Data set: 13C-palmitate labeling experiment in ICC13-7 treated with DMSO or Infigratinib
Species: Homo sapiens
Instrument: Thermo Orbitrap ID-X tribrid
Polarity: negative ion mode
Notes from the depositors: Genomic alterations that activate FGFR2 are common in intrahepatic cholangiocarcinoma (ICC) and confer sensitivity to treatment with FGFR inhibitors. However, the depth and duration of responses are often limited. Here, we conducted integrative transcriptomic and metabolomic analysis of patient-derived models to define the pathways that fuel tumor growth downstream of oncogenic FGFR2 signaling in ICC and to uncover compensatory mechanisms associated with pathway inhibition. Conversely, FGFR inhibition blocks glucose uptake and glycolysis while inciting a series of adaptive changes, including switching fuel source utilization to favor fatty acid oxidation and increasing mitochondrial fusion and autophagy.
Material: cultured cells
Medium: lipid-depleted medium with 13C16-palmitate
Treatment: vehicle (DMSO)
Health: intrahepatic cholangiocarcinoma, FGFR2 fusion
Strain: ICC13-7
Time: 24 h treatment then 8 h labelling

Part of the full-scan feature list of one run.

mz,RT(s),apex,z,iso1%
131.071,308,2.9e5,-,-
194.906,308,1.9e5,-,-
122.976,308,1.4e5,-,-
166.018,308,1.3e5,-,-
103.040,309,7.3e5,-,-
193.054,309,1.8e5,-,-
176.043,309,1.7e5,1,17
207.069,311,6.4e5,-,-
194.906,311,2.0e5,-,-
147.066,311,1.4e5,-,-
111.020,312,6.0e5,1,5
134.895,312,5.0e5,-,-
127.076,312,2.7e5,-,-
159.066,312,2.3e5,1,8
132.012,312,2.2e5,-,-
145.051,312,2.1e5,1,9
130.051,312,1.3e5,-,-
129.019,312,1.3e5,-,-
157.123,313,2.0e5,-,-
115.041,313,1.1e5,-,-
117.929,314,3.8e5,-,-
157.051,314,2.8e5,-,-
136.892,314,1.7e5,-,-
122.976,314,1.4e5,-,-
114.936,314,1.1e5,-,-
145.051,316,2.2e5,-,-
147.066,316,1.8e5,-,-
157.124,316,1.7e5,-,-
175.043,316,1.7e6,-,-
127.076,316,1.8e5,-,-
159.066,316,1.7e5,-,-
297.153,318,4.1e5,1,16
131.071,318,3.0e5,1,7
188.093,318,1.5e5,-,-
121.029,318,1.4e5,-,-
111.020,319,5.8e5,-,-
134.895,319,5.2e5,-,-
87.009,320,1.3e6,-,-
122.976,320,1.8e5,-,-
103.040,321,1.5e6,-,-
111.020,321,4.0e5,-,-
134.895,321,2.9e5,-,-
166.018,321,2.8e5,1,9
311.169,322,8.4e5,1,19
325.184,322,3.3e5,-,-
131.071,322,2.6e5,-,-
95.980,322,1.7e5,-,-
194.906,322,1.7e5,-,-
103.040,325,1.4e6,-,-
293.176,325,2.2e5,1,21
156.052,325,1.5e5,2,14
263.081,325,1.1e5,-,-
96.977,325,1.0e5,-,-
111.020,325,5.8e5,-,-
130.051,325,4.5e5,-,-
190.054,325,3.8e5,1,9
114.936,325,1.2e5,-,-
103.040,327,1.4e6,1,4
212.075,327,1.0e6,-,-
192.049,327,5.9e5,1,7
166.018,327,4.7e5,-,-
157.051,327,3.0e5,-,-
526.165,327,1.9e5,1,24
113.061,327,1.5e5,1,6
194.906,327,1.5e5,-,-
161.090,327,9.8e4,-,-
175.043,328,1.7e6,1,13
180.058,328,2.0e5,-,-
186.114,328,1.7e5,1,13
189.034,328,1.5e5,-,-
132.058,328,1.1e5,-,-
262.579,329,4.7e5,2,25
289.119,329,3.6e5,1,15
191.028,329,3.0e5,2,19
149.044,329,1.6e5,-,-
158.028,329,1.1e5,-,-
185.082,329,1.1e5,-,-
178.051,330,5.6e5,-,-
117.929,330,3.1e5,-,-
111.020,330,3.0e5,-,-
134.895,330,2.6e5,-,-
249.055,331,2.0e5,-,-
122.976,331,1.9e5,-,-
71.014,331,1.6e5,-,-
194.906,331,1.4e5,-,-
147.066,331,1.3e5,1,10
134.895,332,5.1e5,-,-
145.051,332,1.9e5,-,-
176.095,332,1.2e5,-,-
76.970,333,1.7e6,-,-
218.103,333,1.3e6,-,-
157.051,333,2.9e5,-,-
94.982,333,1.9e5,-,-
149.044,333,1.6e5,-,-
197.028,333,1.5e5,2,22
159.066,333,1.2e5,-,-
140.986,333,1.1e5,-,-
121.029,333,9.8e4,-,-
103.040,334,6.2e5,-,-
130.051,334,3.5e5,-,-
